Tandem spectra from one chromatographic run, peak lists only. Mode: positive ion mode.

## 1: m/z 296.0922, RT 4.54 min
77.0404 4
93.0689 4
95.0486 6
95.0851 6
105.0309 100
105.0685 4
106.0324 5
107.0815 5
109.0621 3
123.0776 4
125.0565 6
135.0783 5
149.0572 18
149.0918 4
151.0731 4
159.1116 4
160.9868 14
163.0724 52
178.9980 18
197.0070 25
215.0181 48
216.0206 4

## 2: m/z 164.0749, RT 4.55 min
77.0381 21
95.0476 29
105.0328 100
106.0359 8

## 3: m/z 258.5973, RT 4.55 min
77.0378 4
95.0475 4
105.0316 100
106.0352 10
130.9993 3
133.0137 3
151.0242 3
160.9877 14
163.0717 32
164.0754 5
178.9974 29
180.0006 3
191.0538 3
193.0125 2
197.0076 53
198.0113 5
209.0648 3
211.0222 4
215.0177 71
216.0203 7
229.0324 3
233.0262 4

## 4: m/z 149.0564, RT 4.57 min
77.0379 21
95.0479 28
96.0513 4
105.0331 100
106.0349 12
149.0552 13

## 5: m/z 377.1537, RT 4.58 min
105.0318 33
106.0350 4
149.0570 5
151.0243 4
160.9866 8
163.0728 5
178.9969 18
191.0534 9
197.0077 35
197.0789 9
209.0635 14
215.0173 52
216.0210 4
237.0402 3
255.0466 4
258.0958 100
259.0984 5
277.0691 3
295.0789 27
296.0829 4
313.0887 27
314.0909 4

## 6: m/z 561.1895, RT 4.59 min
160.9874 5
178.9977 12
197.0068 21
198.0103 3
215.0177 37
216.0197 2
237.0357 4
255.0497 7
261.1052 9
262.1066 2
277.0699 4
295.0785 37
296.0823 4
313.0895 44
314.0912 8
321.1602 5
323.0732 100
323.1383 3
323.1750 5
324.0764 18
341.0830 70
342.0870 10

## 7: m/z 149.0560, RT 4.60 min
77.0379 30
95.0480 42
105.0068 6
105.0325 100
106.0353 11
149.0567 19

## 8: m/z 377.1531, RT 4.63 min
105.0312 22
145.0662 10
154.0718 4
160.9872 11
173.0442 4
178.9971 23
191.0543 11
197.0071 43
197.0783 24
206.0831 12
209.0628 11
215.0175 70
216.0213 5
233.0274 5
255.0468 5
258.0952 100
259.0981 5
277.0682 10
295.0780 52
296.0817 7
313.0885 27
314.0917 4

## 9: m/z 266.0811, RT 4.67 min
95.0464 35
97.0647 29
105.0312 81
135.1139 30
150.9810 100
165.1274 31
168.9892 40
178.9984 34
197.0077 60
207.1295 28
209.0253 33
212.9780 27
215.0152 31
249.1481 55
253.0087 33

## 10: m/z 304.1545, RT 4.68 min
81.0688 9
105.0306 36
160.9861 13
165.1248 18
178.9964 32
189.0378 10
191.0546 17
197.0078 61
207.0485 13
209.0650 12
215.0179 100
229.0688 26
231.0863 16
243.0860 11
247.0789 46
251.0860 9
269.0998 41
270.0998 9
271.1174 18
273.0950 9
287.1087 52
295.0826 9

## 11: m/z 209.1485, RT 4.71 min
77.0388 6
93.0657 3
95.0477 14
95.0864 2
105.0314 100
105.0672 5
106.0359 4
107.0843 4
109.0645 2
119.0835 3
123.0781 4
131.0818 3
133.0984 6
135.1135 2
149.0562 43
150.0605 4

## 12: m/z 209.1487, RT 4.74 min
77.0384 6
93.0667 2
95.0476 11
95.0848 3
99.0411 2
105.0318 100
105.0672 4
106.0357 3
107.0837 4
133.0977 3
135.1164 2
149.0563 51
150.0592 5

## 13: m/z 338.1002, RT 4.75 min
95.0464 46
105.0309 99
105.0692 31
123.0771 45
125.0579 25
125.0919 30
129.0657 24
133.0968 29
135.1139 26
149.0545 44
151.0703 26
151.1107 25
153.0889 28
164.1023 24
169.0838 27
178.9972 26
197.0061 46
215.0182 100
247.0788 45
335.2132 26
336.2175 88
338.1051 52

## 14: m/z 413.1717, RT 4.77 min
105.0316 19
113.0566 5
117.0672 3
125.0924 4
133.0949 5
147.1138 4
149.0559 100
149.0936 4
150.0592 14
153.0876 3
159.0627 7
163.0344 4
167.1028 3
175.1084 5
181.0816 3
193.0792 5
215.0163 5
235.1260 3
247.1153 5
296.0909 7
410.2471 4
411.2235 3

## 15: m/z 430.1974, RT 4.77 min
105.0319 12
113.0567 4
115.0379 3
123.0772 3
125.0929 3
131.0829 3
133.0986 5
149.0566 100
149.0929 4
150.0579 6
155.1027 3
159.0637 3
175.1069 11
193.0844 4
203.0902 3
215.0178 3
225.1038 3
227.1183 3
235.1270 23
247.1087 4
313.0871 3
427.2532 3

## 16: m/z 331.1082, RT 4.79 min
105.0310 32
106.0358 3
107.0841 2
119.0819 2
149.0562 100
150.0595 12
177.0846 5
197.0074 4
215.0175 6
247.0831 3
331.1076 7

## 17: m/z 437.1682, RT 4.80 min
97.0991 6
125.0926 15
126.0963 6
171.0977 5
172.0995 4
175.1082 9
189.1060 6
190.1114 8
227.1210 9
228.1262 14
235.0866 4
235.1272 15
245.1324 12
246.1348 12
293.1290 4
317.1296 3
377.1486 10
434.2513 5
435.1515 100
435.2256 26
435.2628 21
437.1649 9

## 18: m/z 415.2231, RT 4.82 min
81.0679 14
83.0832 17
97.0999 62
105.0313 14
107.0838 21
125.0937 100
126.0951 10
135.0768 16
149.0566 36
151.1116 9
153.0884 17
167.0945 9
171.0992 20
175.1057 12
189.1068 36
190.1108 9
197.0070 19
215.0164 16
227.1219 36
261.1043 34
263.0723 9
415.2252 30

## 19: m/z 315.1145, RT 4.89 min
105.0314 36
106.0351 3
149.0562 100
150.0596 9
153.0664 3
209.0545 16
210.0574 2
253.0807 4

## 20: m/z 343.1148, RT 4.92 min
105.0314 16
122.0686 2
123.0758 16
124.0833 6
128.0600 2
129.0659 5
141.0544 9
153.0875 2
154.0613 14
155.0683 13
156.0776 100
157.0835 34
158.0901 3
163.0715 17
172.0723 3
186.0289 5
188.0663 9
197.0898 4
204.0390 21
277.1386 13
278.1400 2
343.1144 34

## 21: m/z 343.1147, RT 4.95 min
96.0671 3
105.0316 34
123.0761 11
124.0834 6
129.0666 4
130.0630 3
141.0536 6
154.0614 13
155.0693 13
156.0769 100
157.0845 29
158.0874 5
163.0717 32
164.0765 3
172.0716 4
186.0288 4
188.0649 7
204.0390 19
215.0170 3
277.1379 9
278.1430 3
343.1142 34

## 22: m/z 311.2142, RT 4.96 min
79.0533 6
93.0695 10
95.0479 8
95.0840 12
105.0317 52
105.0685 8
107.0827 9
119.0826 8
133.0976 6
135.0778 9
135.1136 6
145.0972 6
149.0561 100
151.1079 11
161.0914 7
165.0858 6
178.9980 7
193.1178 10
215.0184 8
217.0710 10
235.0808 30
309.1956 7

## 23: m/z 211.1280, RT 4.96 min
77.0381 8
95.0471 12
95.0816 2
105.0317 100
106.0352 6
109.0646 3
149.0565 47

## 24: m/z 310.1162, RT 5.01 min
71.0127 11
100.0197 12
109.0991 3
116.0138 27
118.0298 24
166.9519 100
167.9549 6
168.9509 3
184.9615 8
205.1155 2
215.0188 3

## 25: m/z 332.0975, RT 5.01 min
105.0315 25
109.0969 2
140.0107 15
149.0559 100
150.0590 11
177.0249 12
332.0986 2

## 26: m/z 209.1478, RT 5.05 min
77.0385 8
93.0681 2
95.0466 12
105.0312 100
106.0349 6
107.0829 3
121.0977 2
123.0807 3
133.0972 2
149.0558 52
150.0612 5
178.9994 3
197.0052 2

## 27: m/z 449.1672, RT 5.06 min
97.0991 2
105.0317 2
123.0400 2
125.0921 2
143.1022 2
149.0559 2
193.1146 2
197.0063 2
203.1222 2
227.1246 2
229.0674 2
233.0720 4
241.1398 2
245.1311 3
247.0796 2
259.1462 2
267.0450 2
333.0855 24
334.0895 5
447.2242 4
447.2605 4
449.1679 100

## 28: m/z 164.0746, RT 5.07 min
77.0377 19
95.0471 28
105.0335 100
106.0368 10

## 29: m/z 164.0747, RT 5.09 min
77.0378 18
84.9602 4
95.0470 43
96.0505 3
102.9680 4
105.0319 100
106.0356 10

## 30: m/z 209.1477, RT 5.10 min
77.0380 10
91.0436 2
95.0466 12
96.0513 2
105.0320 100
105.0645 3
106.0346 4
149.0564 44
149.0885 2
150.0616 2

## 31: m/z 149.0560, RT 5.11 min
77.0371 16
95.0469 25
96.0508 4
105.0329 100
106.0375 10
122.0135 2
149.0548 16

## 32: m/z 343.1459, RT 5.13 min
81.0699 3
105.0313 100
105.0676 3
106.0342 7
109.0642 3
121.0272 5
125.0919 3
131.0823 3
135.1131 3
147.1131 3
149.0557 21
150.0599 3
151.1075 3
153.0876 4
156.0796 4
160.9833 2
163.0708 96
164.0744 8
165.0790 3
197.0085 4
215.0167 10
285.0569 7

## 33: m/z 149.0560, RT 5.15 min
77.0380 16
78.0416 3
93.0669 2
95.0473 24
105.0329 100
106.0367 7
149.0542 13

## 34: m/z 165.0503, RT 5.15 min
65.0388 5
77.0382 15
78.0404 6
84.9614 4
95.0480 17
96.0517 5
105.0322 67
106.0359 9
111.0408 5
121.0264 100
122.0295 10
137.0074 5
163.0186 5
165.0482 6

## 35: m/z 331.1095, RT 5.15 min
105.0311 31
106.0344 2
113.0572 14
121.0255 56
122.0296 5
149.0561 100
150.0591 9
165.0506 63
166.0539 4

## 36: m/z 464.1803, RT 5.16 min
105.0307 11
109.0983 3
125.0923 3
149.0192 25
149.0558 100
150.0602 8
161.0904 2
178.9992 3
193.0816 2
215.0147 3
227.1167 2
233.0724 3
261.1018 2
281.0986 3
285.0553 2
337.0148 5
381.0816 3
393.0737 9
394.0851 3
461.2393 4
462.2363 3
462.2735 2

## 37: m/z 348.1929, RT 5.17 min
105.0311 9
109.0986 2
113.0570 100
114.0613 5
121.0256 21
149.0559 23
150.0582 4
151.0670 2
165.0506 29
197.0093 3
215.0173 3
247.0766 2
251.1207 2

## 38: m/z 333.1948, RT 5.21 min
105.0316 28
121.0263 9
149.0559 100
150.0587 11
165.0494 10
215.0159 3
333.1939 7

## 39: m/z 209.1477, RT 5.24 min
77.0373 5
93.0678 2
95.0478 7
105.0313 100
106.0375 4
107.0824 2
133.0959 3
137.0544 11
149.0561 38
190.1166 2

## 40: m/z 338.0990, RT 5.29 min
95.0839 20
105.0308 85
107.0812 22
121.0982 20
123.0793 29
131.0799 23
138.0564 19
150.9828 19
153.0892 30
163.0732 37
197.0058 38
205.0644 19
215.0164 47
291.1842 33
335.1750 38
335.2126 29
336.1780 39
336.2120 100
338.0972 77

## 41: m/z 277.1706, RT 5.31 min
89.0790 2
93.0704 2
105.0689 3
106.0848 2
107.0846 4
119.0825 2
121.0987 2
125.0912 2
131.0813 2
137.0919 2
145.0984 2
149.1296 3
161.0586 2
215.0161 3
247.0786 2
257.2619 6
274.2691 3
275.2705 37
277.1697 100

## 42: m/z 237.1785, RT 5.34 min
69.0344 2
79.0543 3
81.0684 7
91.0533 3
93.0699 9
95.0466 11
105.0311 100
105.0665 10
106.0335 3
107.0830 6
109.0623 5
121.0985 2
123.0757 3
123.1146 7
127.1084 6
131.0811 3
133.0978 16
134.1009 3
145.0973 4
151.1083 12
163.0721 21
189.0360 2

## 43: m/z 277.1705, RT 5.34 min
67.0549 2
81.0692 3
91.0504 2
102.0910 2
105.0384 2
107.0840 3
109.0629 2
147.1136 2
215.0143 2
257.2596 5
274.2654 3
275.2311 2
275.2699 25
277.1703 100

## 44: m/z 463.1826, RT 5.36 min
95.0851 2
105.0310 2
105.0688 1
107.0848 1
131.0811 1
133.0976 2
149.0558 3
151.1093 1
165.1253 1
197.0053 1
215.0173 1
233.0703 5
243.0779 3
251.1191 1
251.1521 1
271.1133 1
285.0573 1
341.1525 1
347.1008 20
348.1030 4
461.2376 4
463.1825 100

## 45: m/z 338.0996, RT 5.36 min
105.0334 46
105.0671 24
107.0823 40
125.0923 14
135.0755 24
149.0561 26
149.0924 20
178.9995 14
197.0046 33
215.0170 46
336.1773 16
336.2139 17
338.0992 100

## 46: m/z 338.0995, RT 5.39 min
105.0296 44
105.0666 39
107.0810 26
146.0233 21
147.1160 20
149.1280 21
151.1082 31
163.0725 34
168.1311 31
190.9806 20
197.0078 47
208.9902 33
215.0172 35
219.0493 42
225.0540 22
237.0630 34
267.0453 21
285.0552 23
319.1772 22
335.2095 34
336.2142 100
338.1009 98

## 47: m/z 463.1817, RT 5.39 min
93.0674 2
109.0625 2
121.0638 2
121.0978 2
137.0956 2
149.0569 3
151.1060 2
163.0307 2
163.1053 2
209.1042 2
233.0761 2
237.0594 2
243.0754 8
251.1192 2
261.1021 2
321.1150 2
341.1455 5
347.1003 15
461.1962 3
461.2403 7
461.2763 8
463.1815 100

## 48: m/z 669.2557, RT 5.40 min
95.0471 4
169.0950 4
185.1290 4
209.1236 4
227.1377 14
228.1394 6
287.1562 6
337.0981 5
353.1890 6
369.1572 7
371.1961 7
421.2155 4
429.1752 8
489.2018 20
490.2050 5
549.2181 36
550.2186 11
609.2380 53
610.2394 21
611.2481 5
667.3287 4
669.2557 100

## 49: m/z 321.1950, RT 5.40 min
95.0473 5
105.0682 4
119.0839 7
126.9675 5
144.9789 5
161.0894 4
197.0085 10
215.0138 11
219.0481 6
237.0597 7
319.1795 12
319.2352 6
321.1948 100

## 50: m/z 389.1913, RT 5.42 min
105.0679 72
140.0018 92
149.0066 26
153.9992 100
163.0033 60
182.0283 42
190.9810 15
201.0379 24
208.9910 30
210.0596 31
219.0478 73
237.0580 59
238.0894 17
247.0432 20
265.0524 46
283.0630 26
288.9785 26
303.1028 22
306.9903 29
321.1136 61
345.0417 22
363.0512 33

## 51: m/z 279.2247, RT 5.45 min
81.0688 4
93.0687 7
95.0478 4
95.0822 6
97.0641 9
105.0333 6
105.0681 5
107.0824 9
109.0627 7
109.0988 8
119.0822 9
121.0987 13
125.0595 9
133.0989 6
135.1134 7
137.0927 6
149.1278 4
159.1119 4
178.9961 5
197.0068 5
215.0170 7
277.1695 100

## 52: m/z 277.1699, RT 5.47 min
79.0528 5
81.0696 8
91.0527 7
93.0675 7
95.0827 9
97.0642 4
105.0674 7
107.0836 11
109.0995 7
111.0788 4
119.0834 9
121.0987 7
125.0559 7
133.0969 4
135.0762 4
135.1123 8
149.0940 4
159.1136 5
161.1284 3
167.1403 3
211.2000 4
277.1694 100

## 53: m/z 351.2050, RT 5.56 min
81.0682 7
97.0643 6
105.0316 14
135.0798 5
149.0571 6
149.0934 5
151.0503 4
151.1105 8
166.1199 8
193.1185 5
197.0061 10
215.0181 7
291.1867 21
292.1857 8
349.1898 15
349.2209 9
351.2044 100

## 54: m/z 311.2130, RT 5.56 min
91.0508 4
93.0665 6
95.0835 8
105.0307 43
105.0678 5
107.0474 5
107.0816 6
109.0996 5
125.0568 4
131.0813 5
133.0986 5
135.0800 5
135.1142 4
137.0921 7
141.0845 4
149.0554 100
151.1057 5
155.1017 5
193.1151 4
215.0158 12
291.1859 4
309.1984 4

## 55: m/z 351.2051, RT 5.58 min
105.0308 12
107.0840 7
109.0985 6
149.0576 7
160.9892 6
197.0055 9
215.0166 16
291.1855 13
292.1879 5
349.1862 13
349.2242 15
351.2057 100

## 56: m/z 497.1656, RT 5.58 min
105.0294 5
137.0920 3
145.0968 3
149.0577 3
155.1020 3
160.9904 3
163.1054 5
165.0867 5
183.0942 3
197.0100 4
215.0161 7
233.0717 8
261.0627 4
261.1020 65
262.1043 5
267.0469 4
277.0624 15
285.0577 12
303.0249 4
495.2463 5
495.3017 5
497.1640 100

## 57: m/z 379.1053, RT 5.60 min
79.0539 5
105.0296 12
122.0569 5
123.0408 5
123.0806 5
127.1093 5
135.1126 5
136.0807 5
147.1137 6
149.0561 10
197.0075 6
197.1084 5
215.0175 14
313.0897 5
377.1788 8
377.2188 9
379.1047 100

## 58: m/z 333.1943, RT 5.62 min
105.0319 27
149.0556 100
150.0588 16
178.9971 3
197.0048 2
215.0181 6
219.0521 2
333.1933 12

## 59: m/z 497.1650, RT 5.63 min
105.0303 1
123.0765 2
127.1111 1
149.0558 3
157.0803 4
163.0708 1
191.1029 2
193.1173 2
197.0070 3
215.0181 2
233.0721 11
261.1013 15
262.1072 2
267.0494 2
285.0583 6
303.0237 3
305.0925 3
375.1302 2
381.0843 8
382.0828 2
495.2786 2
497.1651 100

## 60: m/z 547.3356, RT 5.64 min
97.0984 5
125.0932 20
143.1021 8
153.0861 5
171.0969 9
189.1059 21
217.1401 9
227.1224 6
233.0703 21
245.1318 8
335.1699 5
337.0952 100
338.1003 25
359.2318 9
369.2180 6
387.2278 23
388.2352 5
431.2619 9
433.2814 8
491.3253 6
529.3284 8
545.3314 33

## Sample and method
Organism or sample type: Homo sapiens
Acquired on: maXis
Preparation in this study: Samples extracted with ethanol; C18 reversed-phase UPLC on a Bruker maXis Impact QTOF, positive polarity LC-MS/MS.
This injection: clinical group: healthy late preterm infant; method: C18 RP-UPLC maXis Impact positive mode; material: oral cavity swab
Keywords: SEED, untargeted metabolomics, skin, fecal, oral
